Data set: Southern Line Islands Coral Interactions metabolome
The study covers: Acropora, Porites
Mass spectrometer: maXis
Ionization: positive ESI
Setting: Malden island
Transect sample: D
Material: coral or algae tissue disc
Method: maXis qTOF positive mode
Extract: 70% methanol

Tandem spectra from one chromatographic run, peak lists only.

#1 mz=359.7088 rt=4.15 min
133.0903	72
157.0224	75
163.1134	70
170.0280	100
175.0764	75
199.0928	75
213.0752	70
237.0461	75
247.1161	83
285.1353	77
306.8968	92
317.8895	75
333.2480	85
337.6752	85
343.1929	85
345.1721	77
349.6571	96
357.1627	83

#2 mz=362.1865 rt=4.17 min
109.0569	71
120.0825	59
136.1227	49
140.1413	58
156.0735	54
178.1180	54
179.0755	49
179.1021	58
183.1522	100
184.0610	54
196.0669	59
196.1198	60
205.1263	47
206.9346	49
220.0310	47
261.9271	47
269.1432	62
289.1384	52

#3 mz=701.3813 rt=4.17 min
143.1139	67
164.9256	51
201.1182	64
229.0553	100
246.1408	85
347.1790	85
350.2080	48
366.8377	54
447.8650	69
450.8647	52
464.0052	41
467.2865	54
514.7631	56
520.0736	77
559.0781	41
570.7054	56
600.7703	43
634.8523	46

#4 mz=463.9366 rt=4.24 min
225.1621	9
251.1118	12
261.0887	8
274.1043	7
275.1039	17
276.1151	8
302.0917	14
303.1002	35
304.1043	18
305.1086	7
337.2497	7
369.9982	8
382.0190	74
383.0230	18
384.0161	100
385.0187	28
386.0276	19
461.9455	79

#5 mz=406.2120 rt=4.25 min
140.0188	88
166.0893	100
176.0310	83
177.1184	96
233.0761	87
248.9968	77
276.9805	79
283.1691	81
308.8558	92
308.8978	77
311.0774	77
313.2119	77
323.1916	81
332.0681	79
341.2462	79
374.1202	83
384.1222	81
403.3141	83

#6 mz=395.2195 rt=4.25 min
120.0810	48
124.0804	85
133.0862	100
135.0959	46
144.0746	45
151.0448	40
182.0871	49
289.1350	41
291.9577	41
303.8811	44
310.9055	40
317.1659	62
342.8352	55
348.1216	45
350.6551	45
361.2743	44
369.8822	43
381.3615	41

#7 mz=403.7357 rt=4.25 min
126.0502	44
165.0969	49
177.1120	100
207.0635	43
234.0742	44
241.0526	49
278.9515	43
279.8898	59
280.8696	46
282.1887	54
290.1377	59
302.8793	73
305.1871	46
317.9674	53
321.9120	53
356.9069	45
357.1889	51
360.1290	55

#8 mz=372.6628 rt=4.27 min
142.0658	39
158.9361	38
164.0730	37
166.0856	52
198.8918	36
205.1320	39
211.1388	39
221.9957	39
230.9570	39
245.1292	100
272.2903	47
283.2128	42
298.0700	57
304.1658	46
307.8808	43
331.1151	48
336.8949	47
356.8694	42

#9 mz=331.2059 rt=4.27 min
116.0666	22
120.0804	31
134.9988	24
144.0942	24
154.9443	22
159.0788	23
163.0600	17
176.8982	22
185.1265	23
194.9121	26
215.1312	31
248.0556	18
266.9698	18
295.2043	18
314.2025	25
320.8880	25
329.1947	25
331.2100	100

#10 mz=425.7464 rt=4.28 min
67.9875	92
123.0847	92
144.0811	85
258.1177	73
265.1647	80
277.9154	83
295.1974	75
302.1212	78
345.0648	83
352.1327	92
366.9178	80
378.8820	100
385.8914	95
385.9852	73
390.0862	78
411.1905	78
420.8643	78
423.2318	75

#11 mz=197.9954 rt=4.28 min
97.9426	54
104.9110	42
106.9986	60
120.9522	76
125.0066	43
138.9625	71
140.9452	49
141.9544	44
152.9539	41
154.0710	64
156.9716	50
157.0174	52
157.9615	100
166.9691	54
172.8922	57
174.9782	86
186.1244	41
192.9909	44

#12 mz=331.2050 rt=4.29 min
103.0520	78
115.0033	73
130.0682	65
134.9456	75
149.0919	76
155.0855	76
196.9262	94
222.9368	84
223.1954	86
224.9621	68
247.0879	100
248.9529	70
250.9258	68
261.9240	64
263.8893	81
269.9112	70
274.0304	64
311.8748	78

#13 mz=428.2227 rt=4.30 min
107.9684	26
115.0546	24
131.0711	31
133.0891	31
153.0893	23
161.0280	23
219.0991	23
246.2252	26
269.9144	32
270.0583	24
282.0750	24
316.8647	24
337.2420	24
352.3642	30
389.3789	24
394.0587	24
425.5073	24
428.2267	100

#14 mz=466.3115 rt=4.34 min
120.0804	27
121.0047	31
123.0649	28
137.0741	30
149.1089	26
163.1108	32
177.1100	27
209.1268	31
212.1298	30
212.9212	27
227.1423	31
255.1781	30
264.1351	29
293.1083	35
309.0448	38
412.2847	100
414.2872	28
416.8480	36

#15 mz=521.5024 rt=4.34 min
212.0885	31
260.1650	39
318.6564	38
373.9740	42
381.8670	31
395.4783	60
431.8534	30
434.4755	40
436.3901	40
442.4749	45
451.4907	85
451.9880	35
480.4759	50
490.4469	38
498.5027	100
499.0023	30
499.9915	35
507.5001	43

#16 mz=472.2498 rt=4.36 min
117.0895	21
124.0842	33
133.0879	21
177.1180	22
195.1178	23
253.9236	25
256.0816	21
311.2110	26
376.1982	23
390.8729	22
391.4161	27
413.2717	23
431.3986	25
461.7787	24
464.2198	21
469.2722	32
469.7595	20
472.2528	100

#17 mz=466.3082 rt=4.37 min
135.0035	47
151.0669	62
151.1137	48
155.0831	46
162.0222	48
183.1307	58
185.1319	46
186.1000	49
193.0631	56
197.1246	66
211.1418	85
255.1695	55
319.2443	88
320.2323	53
329.8957	53
337.2590	100
368.8934	47
412.2852	53

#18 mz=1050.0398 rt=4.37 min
129.0516	100
135.0567	35
194.1237	35
414.0813	40
675.7343	25
714.8605	28
786.6171	20
842.0883	43
850.5825	21
873.8007	23
881.1290	29
917.6386	38
931.7706	34
943.9608	28
944.0099	21
976.6113	27
986.3633	30
1048.0569	24

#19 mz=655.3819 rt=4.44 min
115.0761	39
130.0706	41
242.1264	40
270.1830	33
327.8856	34
351.8979	34
408.2058	32
428.8646	28
430.2919	32
481.3091	45
500.7312	36
518.0566	36
536.7550	35
546.6263	44
618.8825	41
653.2637	37
653.4471	33
655.3784	100

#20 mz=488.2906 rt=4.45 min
104.0445	22
116.0732	32
144.0968	23
234.1107	27
255.1909	25
257.0862	30
302.1009	25
368.8844	25
379.9991	33
399.3991	26
413.2600	25
429.0913	26
431.8663	32
434.8412	26
443.3492	25
446.8699	32
470.3037	28
488.2963	100

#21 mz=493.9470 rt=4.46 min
130.0524	35
253.1093	32
274.1031	35
274.9441	32
318.0246	33
334.9581	32
356.9937	44
380.0144	33
381.0086	100
382.0081	71
383.0124	82
403.7023	31
413.6888	35
414.0385	34
459.9504	38
461.9300	72
491.1969	40
491.9519	49

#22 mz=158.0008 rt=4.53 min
101.9457	49
115.9658	73
116.9796	68
124.9776	100
134.9780	66
146.0840	58

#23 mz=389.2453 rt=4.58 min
135.0798	10
149.0233	18
178.0755	8
178.9796	9
179.1528	10
218.0486	7
225.0845	8
233.1886	8
245.9535	10
276.0902	9
278.8585	11
280.9163	9
299.9112	8
331.2147	8
339.2846	10
345.1387	9
359.2570	10
389.2505	100

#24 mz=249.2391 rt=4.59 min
137.0718	74
140.1429	88
149.0943	63
150.0411	68
151.9144	60
171.9539	89
175.0105	65
176.9697	84
181.1028	72
186.9208	100
187.0133	63
194.0155	74
198.1570	72
203.1045	72
207.1122	67
218.9370	65
230.9237	74
236.9511	60

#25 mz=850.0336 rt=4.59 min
311.1476	24
365.3411	12
461.6759	25
484.1946	19
547.9618	9
595.2316	15
652.9019	17
686.7574	14
721.4688	21
729.5853	15
757.0029	9
769.3742	12
804.7560	15
808.0009	100
809.0061	21
809.2510	11
811.0185	15
850.0460	13

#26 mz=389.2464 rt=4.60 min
49.0535	6
101.0074	11
103.0560	7
136.0740	16
149.0245	15
183.1307	6
184.0719	6
199.1473	7
219.0814	9
241.8258	6
260.0045	7
274.8547	7
296.0803	8
302.0728	6
314.8414	7
323.8325	8
329.1947	7
389.2495	100

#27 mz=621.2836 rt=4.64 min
122.0601	43
129.1120	38
145.1161	38
245.1319	81
254.1392	38
255.1524	50
300.1456	43
301.1554	100
304.1519	42
347.1272	52
426.2137	37
465.1979	37
465.8764	37
469.8500	37
482.3177	39
497.0230	47
500.2736	48
536.7542	50

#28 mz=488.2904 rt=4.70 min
225.0458	65
279.1213	57
301.2467	62
307.1828	57
329.0540	58
340.3892	57
360.1972	55
369.1364	53
374.2282	55
385.1920	57
386.8931	53
392.8350	64
400.2902	55
418.3937	60
428.8477	53
446.8657	55
470.2930	100
486.2599	53

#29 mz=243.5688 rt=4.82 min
131.0871	53
140.1444	100
141.1492	49
142.1489	57
164.8184	70
175.0580	44
181.1189	44
183.9099	65
198.1879	52
205.0579	46
207.9897	54
212.1320	64
213.9360	51
214.1427	46
218.9312	48
226.1796	75
229.0042	49
231.0962	45

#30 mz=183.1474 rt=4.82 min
100.9534	44
101.9489	49
102.9470	48
104.9375	42
114.9628	42
115.0055	42
116.0580	42
116.9743	44
124.9643	68
126.9658	41
133.9803	57
135.0197	57
136.0415	57
149.0238	44
152.0322	44
156.9613	100
157.9690	48
174.9790	40

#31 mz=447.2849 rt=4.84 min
177.1313	17
183.0607	15
186.1407	15
189.1260	17
194.0600	14
197.1553	16
199.1445	16
217.2588	13
227.1826	14
319.2358	14
321.0734	13
323.8254	13
326.8625	13
342.0288	15
368.8687	16
369.0713	13
413.9031	14
447.2909	100

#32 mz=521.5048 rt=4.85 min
133.1001	46
247.1787	59
313.6771	46
357.4377	51
372.9355	34
382.7115	34
386.9752	62
395.9852	37
427.6737	54
451.4908	71
454.5407	44
467.1576	54
469.3153	38
490.8217	36
498.4923	100
504.1748	39
507.5008	86
517.5079	47

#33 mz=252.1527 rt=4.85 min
108.0615	33
109.0985	34
119.0163	42
123.0428	45
123.1135	39
148.0172	42
161.0079	34
163.1134	45
184.9695	38
185.1103	35
199.0968	44
209.0128	33
217.9458	37
223.9870	33
234.9444	100
236.2195	45
236.9450	34
250.1351	37

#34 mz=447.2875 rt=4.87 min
83.0181	75
121.0989	71
138.0873	70
159.1193	79
171.0338	76
206.1852	64
226.1667	62
258.9625	100
268.0864	70
280.0963	59
308.6635	60
337.2420	83
339.2516	59
355.1456	59
356.8392	73
374.8752	62
386.9086	70
389.8936	73

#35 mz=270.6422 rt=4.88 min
101.0574	58
111.1180	65
137.1231	78
143.0163	70
149.0335	62
152.9785	59
161.0988	66
167.9968	59
177.9932	93
185.1129	65
197.1162	69
204.0616	59
220.0517	64
222.7674	55
224.0198	76
236.9021	58
240.2159	64
244.1349	100

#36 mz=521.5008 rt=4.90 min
173.0806	55
178.1047	53
241.1515	52
265.0545	48
356.1590	49
364.8581	57
377.9682	47
385.4614	51
389.8149	46
424.4609	47
433.9653	54
442.4909	54
451.4524	49
451.4927	100
498.4952	51
499.4887	60
505.3283	45
511.8096	48

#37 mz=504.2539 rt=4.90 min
134.9896	27
135.1191	21
137.1114	23
169.1234	21
227.0656	24
234.8998	26
258.1464	23
303.1530	19
311.1020	17
347.8023	28
364.9722	27
403.8339	26
414.0974	20
420.4683	25
428.8104	20
442.0921	25
486.2490	20
504.2597	100

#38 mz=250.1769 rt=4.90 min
88.8774	42
112.0325	43
113.9620	52
119.0835	42
120.0826	47
124.0087	47
130.0182	48
136.9250	42
138.9305	41
145.0490	45
158.1066	47
173.0099	46
174.9789	47
191.9612	63
195.0815	56
195.2150	44
225.1024	54
234.9620	100

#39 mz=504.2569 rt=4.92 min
168.1051	73
215.0932	76
249.0533	92
269.1432	71
293.2241	78
305.1488	92
325.1733	86
361.8419	73
365.9538	78
390.3652	100
392.1525	96
399.1717	98
406.2171	71
421.2154	78
421.3134	76
470.2943	73
483.3234	73
489.3145	84

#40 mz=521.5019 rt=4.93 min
242.0796	41
363.2858	37
389.3984	51
395.4803	41
410.4481	45
419.8725	52
424.4778	44
425.8315	37
428.0688	50
433.4802	42
443.4825	39
445.4420	46
451.4889	82
452.0149	39
459.6936	49
498.4901	42
507.5022	100
508.0028	44

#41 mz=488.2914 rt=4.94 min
127.0780	3
265.1291	3
317.1093	3
325.2057	3
337.9076	3
362.9067	3
379.3587	3
410.8489	4
413.2708	11
432.8508	3
446.8716	3
452.0659	3
457.3030	3
470.2885	7
470.5665	3
471.2863	3
485.2833	8
488.2973	100

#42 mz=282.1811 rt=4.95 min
105.0711	22
117.9547	27
140.1484	27
142.9545	22
145.0011	25
155.0632	25
169.0924	23
172.9969	26
173.1252	22
177.1286	27
184.1142	100
203.9308	25
212.1432	41
217.0329	35
230.1351	23
234.9364	24
250.2107	27
280.1863	22

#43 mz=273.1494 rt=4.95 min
102.0603	57
124.1114	50
144.0178	50
167.0797	58
192.9940	47
196.0864	55
206.1099	51
207.8950	62
217.1150	57
222.1084	47
223.1047	52
229.0795	49
235.1195	100
244.1329	69
245.1421	69
246.1253	50
252.9152	48
255.1366	94

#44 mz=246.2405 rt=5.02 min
107.0851	32
135.0266	39
135.0543	73
135.0844	32
136.0763	38
152.0298	47
152.0617	41
156.9825	48
172.0818	38
174.1007	40
182.9368	37
183.1145	38
184.1178	30
191.9447	33
193.0188	28
206.9261	30
221.9305	100
243.1616	31

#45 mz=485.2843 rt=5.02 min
167.1466	39
175.1369	48
227.1466	37
229.1488	45
294.2509	41
335.1837	59
337.2542	56
350.0368	49
367.6693	40
386.8969	37
407.6666	50
411.8445	44
412.2816	100
430.2913	59
431.3018	51
439.0384	37
467.3124	37
469.8672	37

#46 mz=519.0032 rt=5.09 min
134.0522	85
247.1627	68
250.1820	78
251.1715	73
253.1246	77
254.9073	67
310.9262	78
376.4602	65
395.4778	65
402.0795	73
419.1913	82
433.9606	67
466.5334	77
504.2098	100
504.2516	80
506.8098	80
517.1948	75
517.3080	72

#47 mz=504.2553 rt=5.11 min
140.9576	72
145.0465	55
213.1621	59
217.1089	59
219.0782	68
227.1794	68
242.1073	60
273.1117	64
318.1447	67
344.1371	58
354.9727	55
382.9681	56
406.9593	60
444.8161	56
449.2219	60
455.8778	60
465.8889	63
502.4581	100

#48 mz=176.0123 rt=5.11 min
101.9537	41
104.9150	26
107.0891	35
108.0242	48
116.9300	43
116.9774	34
120.9521	35
120.9980	35
125.0020	36
136.9785	100
138.9505	43
148.0582	27
156.9647	44
157.9664	37
161.9815	50
174.0927	40

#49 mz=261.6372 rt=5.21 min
118.0498	58
151.1549	58
152.0420	71
156.0362	60
160.0797	62
166.0624	50
199.0854	55
201.0843	55
208.1073	62
209.1307	54
222.1113	49
222.1352	63
231.1319	56
234.1621	54
243.1926	53
244.1317	100
246.1283	49
253.1407	55

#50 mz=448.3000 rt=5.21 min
133.1023	23
144.0870	28
171.1177	53
185.1302	25
189.1286	22
199.1483	55
209.1311	36
211.1496	42
213.1641	27
225.1608	26
227.1448	46
242.1986	42
293.2377	28
295.2454	24
296.2496	38
319.2441	64
337.2544	100
412.2805	54

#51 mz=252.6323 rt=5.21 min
123.1178	73
128.0760	73
139.0457	83
159.1290	86
168.0174	91
168.0896	100
170.0954	89
175.0816	83
181.1000	88
188.1636	74
195.1121	82
197.1860	92
205.1177	76
213.1658	89
222.1383	79
233.1429	83
234.9355	73
239.0451	77

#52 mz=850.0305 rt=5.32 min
107.9705	27
177.1154	41
358.9365	23
417.0919	25
544.9238	31
622.1738	30
648.4394	23
663.3435	30
669.0714	31
689.9743	26
694.6508	28
699.2957	33
731.2153	53
731.8290	26
754.8799	25
755.8591	32
808.0030	100
809.0200	40

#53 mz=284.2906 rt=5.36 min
100.9625	55
116.9774	100
123.0692	51
124.9398	47
126.9676	52
127.9881	61
131.0049	56
141.9993	52
148.9897	65
149.0747	79
168.0173	55
173.0985	48
183.0670	54
198.9365	49
211.1184	61
230.9084	53
237.0991	87
245.1424	53

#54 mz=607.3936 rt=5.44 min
110.8726	86
133.0885	100
164.9153	90
219.0960	75
229.1125	73
289.1654	75
291.0638	75
301.1842	83
377.2293	77
390.4673	81
397.0867	79
405.7036	83
437.1843	83
482.1600	81
489.4245	79
510.4099	85
600.8334	81
605.2958	88

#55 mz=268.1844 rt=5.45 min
97.0367	37
98.9845	100
140.9980	42
141.9354	54
142.0160	41
153.0967	39
155.9244	50
156.0860	46
183.0649	61
189.9672	41
197.1162	39
207.0664	44
209.0934	35
210.1221	49
224.0168	38
237.0974	42
248.9686	47
251.1466	38

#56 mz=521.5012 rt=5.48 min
145.1210	36
189.0412	32
290.8841	36
377.9954	34
393.8573	34
395.4112	48
395.4763	100
424.4716	36
431.0680	33
442.4835	32
451.9983	34
457.5031	36
498.4941	45
498.9819	36
499.2843	34
506.9584	34
507.4936	47
518.8128	34

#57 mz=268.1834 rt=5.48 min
98.9695	74
98.9845	100
99.1181	60
102.0925	63
107.0810	62
109.0008	85
141.0571	88
152.0543	65
154.1278	74
155.0856	66
163.0194	62
176.0020	65
182.9745	78
205.9367	78
214.9065	74
219.0844	60
226.1579	58
235.9443	88

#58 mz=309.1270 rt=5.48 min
96.9933	23
135.0405	27
146.0095	41
154.9443	39
162.0070	30
181.0627	27
182.9799	28
200.1063	29
201.0808	100
211.1389	32
219.0866	36
231.9321	27
260.9104	31
269.9210	24
281.1233	23
291.1591	36
302.1593	24
304.0756	26

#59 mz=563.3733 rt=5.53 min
140.0659	43
184.0799	36
213.0433	41
249.1813	39
267.1454	39
295.1597	40
296.1933	37
305.2044	45
410.4118	52
411.8445	43
456.8816	40
485.1761	49
503.2321	39
506.1832	42
518.6176	44
528.8660	48
561.3597	100
563.3712	81

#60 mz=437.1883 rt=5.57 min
115.0588	72
137.1603	66
223.9452	87
235.1346	66
247.9019	93
253.1723	62
256.2057	62
271.1419	66
271.2009	79
272.8948	90
285.0813	62
287.1585	66
322.6622	69
353.1229	64
363.1340	72
379.1995	82
434.2844	84
435.3344	100

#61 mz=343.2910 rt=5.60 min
85.9559	8
105.0210	8
138.9234	8
181.1267	7
183.1439	8
184.1807	14
190.1646	7
198.0280	8
202.0562	8
204.0216	8
212.1984	7
240.2337	100
241.2321	13
242.2343	7
266.2058	7
278.1441	7
294.9543	8
314.9153	8

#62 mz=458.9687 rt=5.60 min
133.0999	16
201.1519	19
231.1292	19
269.1430	20
274.9073	18
276.1494	18
276.9239	19
294.1721	17
295.2005	20
325.1623	16
348.1362	16
365.8660	18
376.9045	16
416.6688	16
451.1180	23
456.2433	17
456.9789	95
458.9750	100

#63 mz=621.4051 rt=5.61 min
144.0845	88
267.1126	61
292.1377	59
293.1870	66
308.0795	59
323.6531	78
349.1610	61
354.1145	61
384.3403	70
392.0182	64
413.2469	65
437.1966	100
467.9532	62
470.3932	70
480.5049	81
494.8994	61
509.6771	61
516.9913	74

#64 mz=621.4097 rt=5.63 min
284.2083	85
307.0884	86
324.2193	85
343.0157	79
372.1363	79
404.9184	85
405.8401	76
499.0216	79
506.0398	97
527.5349	83
533.8116	85
541.0556	85
557.1220	79
568.5392	76
576.2628	83
586.3688	93
587.6756	83
619.4014	100

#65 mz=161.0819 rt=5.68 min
96.0335	39
101.9478	34
104.0120	34
105.0341	66
107.0831	36
114.0392	32
123.0406	28
123.9253	43
124.0051	29
133.0129	37
134.0847	33
138.0237	100
142.0143	41
143.0188	28
145.0899	30
146.0865	35
147.9713	38
156.0409	32

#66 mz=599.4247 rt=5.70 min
109.0986	44
117.0916	100
135.0776	36
158.1268	43
163.1567	39
263.1077	38
299.1847	36
316.9075	45
327.9323	48
331.1914	44
368.1125	37
423.3264	40
424.3138	41
441.3314	37
461.0181	39
499.0934	39
504.9174	41
541.2554	45

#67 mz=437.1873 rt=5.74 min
121.1033	16
125.0000	19
137.1138	16
149.0943	17
171.0990	15
176.1129	15
204.0332	15
220.1344	16
273.9086	15
285.0110	19
295.8852	17
313.2578	16
316.1000	16
338.1784	16
342.2018	15
365.3527	15
400.2384	15
437.1912	100

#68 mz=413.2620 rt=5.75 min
119.0863	100
133.0657	52
135.0838	36
144.0966	36
207.2040	37
213.0984	35
265.9821	34
266.1477	34
268.2168	35
275.1221	40
288.9220	37
309.8256	36
335.2531	39
338.2663	37
342.0545	39
348.2258	34
356.8807	43
363.1154	34

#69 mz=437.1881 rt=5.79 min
134.1030	24
143.0900	24
149.0893	27
199.1499	24
209.0989	24
238.1262	24
240.8794	27
261.0226	39
287.1247	26
306.9034	24
314.8659	28
326.1285	26
330.9590	27
331.1256	26
341.2264	23
379.2033	25
423.2764	26
437.1930	100

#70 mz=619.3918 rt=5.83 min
158.0663	85
238.1194	98
275.9476	83
277.1060	79
277.1391	94
286.1338	81
337.2488	79
349.2621	74
351.9678	92
352.1769	96
381.2016	75
387.9971	92
415.2397	100
441.7484	74
492.4492	75
566.8456	83
581.2177	96
585.0435	83

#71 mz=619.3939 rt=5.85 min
173.0962	90
179.1393	80
330.2171	72
332.2637	77
349.2140	74
353.1638	84
362.3605	85
375.1677	77
389.2254	84
418.7189	89
423.3132	85
429.4821	87
434.9398	69
444.6985	84
449.3232	70
465.9533	100
521.3312	69
555.3426	82

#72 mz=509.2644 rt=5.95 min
133.0977	25
135.1191	26
140.1413	24
157.0897	26
164.0756	23
194.0904	23
231.1022	24
266.9600	23
267.1226	23
277.1726	23
309.1112	23
311.8291	26
357.9792	24
378.8005	23
424.2272	21
506.3332	33
507.2592	100
509.2684	69

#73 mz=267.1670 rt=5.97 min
47.0463	20
81.0747	24
93.0725	32
98.9831	100
102.9793	20
131.0073	23
133.0679	20
139.0737	24
147.0792	23
167.0514	29
181.0412	27
182.9933	20
187.8799	24
192.9940	19
198.1151	20
208.0930	20
237.0932	23
239.9353	23

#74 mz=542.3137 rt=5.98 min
150.9690	10
179.1102	11
184.0707	100
185.0765	23
219.1286	10
254.1424	10
259.0971	11
325.0227	10
330.9774	12
337.9113	10
396.4883	10
406.9919	10
417.1650	10
419.8524	11
442.4857	10
443.2564	10
454.0019	15
461.0005	11
